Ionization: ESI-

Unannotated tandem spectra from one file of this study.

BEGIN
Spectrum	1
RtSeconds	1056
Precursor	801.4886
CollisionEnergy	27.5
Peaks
61.988 / 999 | 98.337 / 63
78.959 / 61
END

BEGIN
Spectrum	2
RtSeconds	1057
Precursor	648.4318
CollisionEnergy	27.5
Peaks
61.988 / 999 | 100.040 / 681
89.024 / 675
END

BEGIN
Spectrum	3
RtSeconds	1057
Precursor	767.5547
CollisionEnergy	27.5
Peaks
61.988 / 999 | 255.233 / 106
78.959 / 49 | 98.336 / 41
END

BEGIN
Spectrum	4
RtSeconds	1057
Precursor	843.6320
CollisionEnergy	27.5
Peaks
61.988 / 999 | 146.966 / 53
END

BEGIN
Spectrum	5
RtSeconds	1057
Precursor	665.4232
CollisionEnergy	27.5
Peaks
61.988 / 999 | 98.336 / 28
END

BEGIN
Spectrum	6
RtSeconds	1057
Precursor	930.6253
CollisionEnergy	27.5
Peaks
146.966 / 999 | 119.947 / 176
98.338 / 125
END

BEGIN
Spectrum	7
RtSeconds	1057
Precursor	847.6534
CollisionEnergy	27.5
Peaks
61.988 / 999 | 146.966 / 27
63.993 / 22
END

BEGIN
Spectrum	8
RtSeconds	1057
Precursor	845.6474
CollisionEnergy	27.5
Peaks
61.988 / 999
END

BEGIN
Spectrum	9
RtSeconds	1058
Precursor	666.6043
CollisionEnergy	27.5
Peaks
61.988 / 999 | 98.337 / 52
END

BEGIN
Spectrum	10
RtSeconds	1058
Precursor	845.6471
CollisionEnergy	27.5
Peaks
61.988 / 999
END

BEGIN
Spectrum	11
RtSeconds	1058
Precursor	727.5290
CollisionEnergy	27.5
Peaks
61.988 / 999 | 283.264 / 55
78.959 / 38 | 281.249 / 36
END

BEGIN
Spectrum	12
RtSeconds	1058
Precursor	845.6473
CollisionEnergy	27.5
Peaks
61.988 / 999
END

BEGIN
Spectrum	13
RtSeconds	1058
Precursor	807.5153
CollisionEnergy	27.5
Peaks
61.988 / 999 | 129.976 / 35
255.234 / 29 | 146.966 / 22
END

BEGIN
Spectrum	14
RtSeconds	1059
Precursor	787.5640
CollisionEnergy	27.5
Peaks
61.988 / 999 | 78.959 / 318
283.264 / 213 | 281.248 / 191
END

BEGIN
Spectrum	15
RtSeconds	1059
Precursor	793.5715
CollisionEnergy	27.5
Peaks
61.988 / 999 | 281.248 / 384
98.336 / 143
END

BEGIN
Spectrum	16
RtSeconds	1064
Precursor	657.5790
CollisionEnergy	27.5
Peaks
61.988 / 999 | 146.966 / 97
END

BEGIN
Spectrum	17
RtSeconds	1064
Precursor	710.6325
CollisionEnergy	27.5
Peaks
61.988 / 999 | 98.335 / 94
END

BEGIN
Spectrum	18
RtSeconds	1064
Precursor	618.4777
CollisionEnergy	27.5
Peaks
61.988 / 999 | 155.072 / 395
END

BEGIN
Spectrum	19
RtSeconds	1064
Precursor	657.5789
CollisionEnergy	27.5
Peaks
61.988 / 999 | 98.336 / 104
END

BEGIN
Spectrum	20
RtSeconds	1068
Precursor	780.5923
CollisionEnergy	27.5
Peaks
61.988 / 999 | 303.233 / 203
98.336 / 114 | 78.959 / 106
END

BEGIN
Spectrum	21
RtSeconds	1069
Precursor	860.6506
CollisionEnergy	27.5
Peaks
61.988 / 999 | 72.993 / 84
146.966 / 64 | 98.336 / 59
END

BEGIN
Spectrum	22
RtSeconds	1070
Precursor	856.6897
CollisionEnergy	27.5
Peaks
61.988 / 999 | 146.966 / 169
END

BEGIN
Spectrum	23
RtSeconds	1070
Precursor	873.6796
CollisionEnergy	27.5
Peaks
61.988 / 999 | 146.966 / 52
END

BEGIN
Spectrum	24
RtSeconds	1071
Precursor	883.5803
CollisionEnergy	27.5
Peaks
61.988 / 999 | 146.966 / 405
281.249 / 207 | 72.993 / 123
END

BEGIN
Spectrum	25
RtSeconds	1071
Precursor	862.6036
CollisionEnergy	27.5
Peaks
61.988 / 999 | 146.966 / 170
END

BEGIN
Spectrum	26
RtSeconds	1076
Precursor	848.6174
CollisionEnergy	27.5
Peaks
61.988 / 999 | 303.233 / 56
146.966 / 49 | 365.341 / 36
END

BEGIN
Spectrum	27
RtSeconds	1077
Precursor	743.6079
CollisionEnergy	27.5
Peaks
61.988 / 999 | 78.959 / 663
98.337 / 291
END

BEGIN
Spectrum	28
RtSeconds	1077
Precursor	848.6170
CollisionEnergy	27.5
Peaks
61.988 / 999 | 303.233 / 49
146.966 / 42 | 365.343 / 29
281.250 / 23 | 78.959 / 20
END

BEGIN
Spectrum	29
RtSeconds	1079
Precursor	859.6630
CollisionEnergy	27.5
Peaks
61.988 / 999 | 146.966 / 81
98.337 / 43
END

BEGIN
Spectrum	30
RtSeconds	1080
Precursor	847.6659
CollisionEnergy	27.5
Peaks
61.988 / 999
END

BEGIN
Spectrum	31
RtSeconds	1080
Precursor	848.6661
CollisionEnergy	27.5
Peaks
61.988 / 999 | 303.233 / 53
146.966 / 39 | 365.343 / 25
281.249 / 22
END

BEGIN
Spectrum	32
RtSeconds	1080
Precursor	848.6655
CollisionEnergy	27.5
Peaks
61.988 / 999 | 303.233 / 42
365.342 / 32 | 146.966 / 31
281.249 / 20
END

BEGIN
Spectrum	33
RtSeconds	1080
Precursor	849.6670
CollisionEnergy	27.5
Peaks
61.988 / 999 | 146.966 / 25
END

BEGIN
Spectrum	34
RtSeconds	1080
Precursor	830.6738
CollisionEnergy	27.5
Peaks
61.988 / 999 | 146.966 / 340
98.336 / 239
END

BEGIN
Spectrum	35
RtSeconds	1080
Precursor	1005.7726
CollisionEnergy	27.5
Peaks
146.966 / 999 | 98.335 / 554
END

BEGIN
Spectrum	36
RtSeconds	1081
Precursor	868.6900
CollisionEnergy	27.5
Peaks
61.988 / 999 | 146.966 / 331
END

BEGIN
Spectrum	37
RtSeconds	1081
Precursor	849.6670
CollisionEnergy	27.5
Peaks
61.988 / 999 | 146.966 / 27
END

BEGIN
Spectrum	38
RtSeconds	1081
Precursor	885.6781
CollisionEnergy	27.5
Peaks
61.988 / 999 | 146.966 / 146
68.816 / 58 | 98.336 / 48
END

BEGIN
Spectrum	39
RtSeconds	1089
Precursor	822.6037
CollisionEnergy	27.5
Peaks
61.988 / 999 | 303.233 / 86
339.327 / 73 | 98.334 / 71
END

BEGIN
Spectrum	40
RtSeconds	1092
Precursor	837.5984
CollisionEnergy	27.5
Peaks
61.988 / 999 | 146.966 / 131
END

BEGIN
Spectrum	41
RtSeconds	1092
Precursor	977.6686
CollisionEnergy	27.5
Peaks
146.966 / 999 | 98.336 / 168
END

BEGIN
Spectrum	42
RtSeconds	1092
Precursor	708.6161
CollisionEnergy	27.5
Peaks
61.988 / 999 | 72.993 / 811
END

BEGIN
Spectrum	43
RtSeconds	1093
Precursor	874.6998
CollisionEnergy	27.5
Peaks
61.988 / 999 | 89.024 / 35
146.966 / 32 | 71.014 / 29
78.959 / 26 | 101.024 / 24
END

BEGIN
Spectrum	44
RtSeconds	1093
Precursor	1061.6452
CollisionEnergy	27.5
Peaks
146.966 / 999 | 98.334 / 118
END

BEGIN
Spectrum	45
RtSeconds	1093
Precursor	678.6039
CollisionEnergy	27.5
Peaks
61.988 / 999 | 98.334 / 188
END

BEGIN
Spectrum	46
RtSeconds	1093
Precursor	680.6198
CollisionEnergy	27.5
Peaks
61.988 / 999 | 98.334 / 78
END

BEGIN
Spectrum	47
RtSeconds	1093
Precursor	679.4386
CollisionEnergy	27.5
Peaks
61.988 / 999 | 98.334 / 52
END

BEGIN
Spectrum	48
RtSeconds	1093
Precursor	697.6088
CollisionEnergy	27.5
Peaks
61.988 / 999 | 98.334 / 92
68.815 / 85
END

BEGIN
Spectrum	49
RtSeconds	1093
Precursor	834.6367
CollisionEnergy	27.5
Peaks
61.988 / 999 | 98.335 / 102
146.966 / 101
END

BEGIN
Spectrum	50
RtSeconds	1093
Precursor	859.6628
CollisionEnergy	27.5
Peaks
61.988 / 999
END

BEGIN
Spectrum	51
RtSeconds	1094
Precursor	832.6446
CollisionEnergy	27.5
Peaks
61.988 / 999 | 281.248 / 234
END

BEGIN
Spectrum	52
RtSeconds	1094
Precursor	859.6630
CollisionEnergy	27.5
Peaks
61.988 / 999
END

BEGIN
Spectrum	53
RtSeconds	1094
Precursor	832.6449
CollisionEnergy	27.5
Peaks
61.988 / 999 | 98.338 / 230
END

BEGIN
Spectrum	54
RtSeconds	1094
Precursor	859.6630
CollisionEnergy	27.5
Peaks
61.988 / 999
END

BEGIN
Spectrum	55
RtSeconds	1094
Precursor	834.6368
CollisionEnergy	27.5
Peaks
61.988 / 999 | 146.966 / 104
72.993 / 78 | 98.335 / 73
END

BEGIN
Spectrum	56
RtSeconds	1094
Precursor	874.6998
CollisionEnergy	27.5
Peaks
61.988 / 999 | 89.024 / 39
146.966 / 30 | 101.024 / 27
71.014 / 27 | 78.959 / 22
END

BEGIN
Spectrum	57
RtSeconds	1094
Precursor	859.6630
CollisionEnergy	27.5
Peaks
61.988 / 999
END

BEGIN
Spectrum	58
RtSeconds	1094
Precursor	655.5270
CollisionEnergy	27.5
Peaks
61.988 / 999 | 98.335 / 72
END

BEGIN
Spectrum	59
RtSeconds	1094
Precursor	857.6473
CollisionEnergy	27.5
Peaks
61.988 / 999 | 146.966 / 156
END

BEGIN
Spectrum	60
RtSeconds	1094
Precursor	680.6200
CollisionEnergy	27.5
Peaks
61.988 / 999 | 98.337 / 69
END

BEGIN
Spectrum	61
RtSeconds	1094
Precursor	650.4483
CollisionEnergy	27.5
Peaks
61.988 / 999 | 68.899 / 210
END

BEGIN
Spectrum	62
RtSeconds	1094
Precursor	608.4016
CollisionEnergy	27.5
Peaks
61.988 / 999 | 98.333 / 129
END

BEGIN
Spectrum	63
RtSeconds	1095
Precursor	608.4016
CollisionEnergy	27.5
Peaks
61.988 / 999 | 68.814 / 106
98.336 / 82
END

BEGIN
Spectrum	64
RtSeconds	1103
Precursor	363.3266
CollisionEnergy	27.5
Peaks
363.327 / 999 | 68.786 / 100
END

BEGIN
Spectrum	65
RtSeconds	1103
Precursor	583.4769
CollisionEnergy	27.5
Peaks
61.988 / 999 | 146.966 / 821
END

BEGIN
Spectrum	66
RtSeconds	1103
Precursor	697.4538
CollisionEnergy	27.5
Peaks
61.988 / 999 | 115.921 / 810
158.975 / 433
END

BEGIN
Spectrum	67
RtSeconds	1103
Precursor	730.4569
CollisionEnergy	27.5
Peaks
115.921 / 999 | 158.976 / 406
61.988 / 230 | 83.025 / 151
END

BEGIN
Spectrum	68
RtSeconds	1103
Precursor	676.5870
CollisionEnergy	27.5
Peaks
61.988 / 999
END

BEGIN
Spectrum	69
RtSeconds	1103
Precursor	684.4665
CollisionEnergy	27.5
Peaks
112.986 / 999 | 61.988 / 481
68.996 / 324 | 98.335 / 156
END

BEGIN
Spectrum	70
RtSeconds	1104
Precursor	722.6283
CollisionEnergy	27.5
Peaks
75.009 / 999 | 61.988 / 311
72.993 / 199 | 98.334 / 63
END

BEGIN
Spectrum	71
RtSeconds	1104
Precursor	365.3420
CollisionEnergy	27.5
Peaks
365.342 / 999 | 146.966 / 48
61.988 / 34 | 98.335 / 11
END

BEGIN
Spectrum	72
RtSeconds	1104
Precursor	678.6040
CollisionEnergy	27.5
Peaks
61.988 / 999 | 365.342 / 322
68.848 / 57 | 98.336 / 48
END

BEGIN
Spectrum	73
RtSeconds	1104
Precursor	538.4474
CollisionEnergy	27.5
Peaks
538.449 / 999 | 146.966 / 610
195.175 / 561
END

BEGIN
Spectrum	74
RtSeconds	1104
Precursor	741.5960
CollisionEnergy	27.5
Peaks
61.988 / 999 | 146.966 / 341
78.959 / 113 | 231.944 / 39
END

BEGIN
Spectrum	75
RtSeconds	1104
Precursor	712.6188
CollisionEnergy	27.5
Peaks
61.988 / 999 | 63.993 / 144
78.959 / 28 | 62.985 / 22
END

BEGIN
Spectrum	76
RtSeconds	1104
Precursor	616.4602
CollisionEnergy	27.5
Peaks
61.988 / 999 | 78.959 / 562
96.970 / 140 | 68.805 / 132
END

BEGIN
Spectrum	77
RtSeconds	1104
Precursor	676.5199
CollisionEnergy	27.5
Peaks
61.988 / 999 | 78.959 / 31
69.304 / 23
END

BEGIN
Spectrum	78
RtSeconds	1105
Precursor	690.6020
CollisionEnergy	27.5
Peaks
61.988 / 999 | 98.335 / 596
406.369 / 587 | 78.959 / 519
END

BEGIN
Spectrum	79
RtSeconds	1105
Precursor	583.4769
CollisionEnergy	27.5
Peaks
61.988 / 999 | 68.764 / 541
146.966 / 499 | 68.853 / 426
END

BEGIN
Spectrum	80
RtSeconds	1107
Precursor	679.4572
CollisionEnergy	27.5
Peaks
61.988 / 999 | 366.345 / 210
365.342 / 163
END

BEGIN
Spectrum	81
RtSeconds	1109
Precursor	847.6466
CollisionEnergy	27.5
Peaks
61.988 / 999 | 78.959 / 160
146.966 / 94 | 168.043 / 82
END

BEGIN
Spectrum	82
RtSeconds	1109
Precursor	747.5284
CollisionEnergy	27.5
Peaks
78.959 / 999 | 61.988 / 621
168.043 / 439 | 98.335 / 393
END

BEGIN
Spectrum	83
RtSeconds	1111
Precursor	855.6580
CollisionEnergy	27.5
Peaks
61.988 / 999 | 78.959 / 761
125.001 / 371
END

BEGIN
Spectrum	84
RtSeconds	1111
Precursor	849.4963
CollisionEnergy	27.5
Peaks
61.988 / 999 | 146.966 / 572
78.959 / 30 | 112.986 / 23
END

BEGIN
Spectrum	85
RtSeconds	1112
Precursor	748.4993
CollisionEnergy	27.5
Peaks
78.959 / 999 | 61.988 / 689
168.044 / 532
END

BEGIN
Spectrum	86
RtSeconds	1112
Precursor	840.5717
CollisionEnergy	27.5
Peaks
61.988 / 999 | 78.959 / 83
146.966 / 43 | 168.043 / 36
END

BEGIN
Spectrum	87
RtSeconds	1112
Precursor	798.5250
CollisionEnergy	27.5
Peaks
61.988 / 999 | 78.959 / 161
168.043 / 58
END

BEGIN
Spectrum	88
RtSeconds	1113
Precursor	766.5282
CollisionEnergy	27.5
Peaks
61.988 / 999 | 303.233 / 118
78.959 / 98 | 283.263 / 56
END

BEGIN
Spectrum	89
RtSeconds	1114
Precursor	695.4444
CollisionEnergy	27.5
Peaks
61.988 / 999 | 72.993 / 139
78.959 / 95 | 168.043 / 77
END

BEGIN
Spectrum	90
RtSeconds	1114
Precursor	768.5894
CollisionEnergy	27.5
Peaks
61.988 / 999 | 78.959 / 593
98.336 / 145 | 138.980 / 127
END

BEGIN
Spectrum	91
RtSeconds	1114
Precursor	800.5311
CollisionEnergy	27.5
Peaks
61.988 / 999 | 78.959 / 216
END
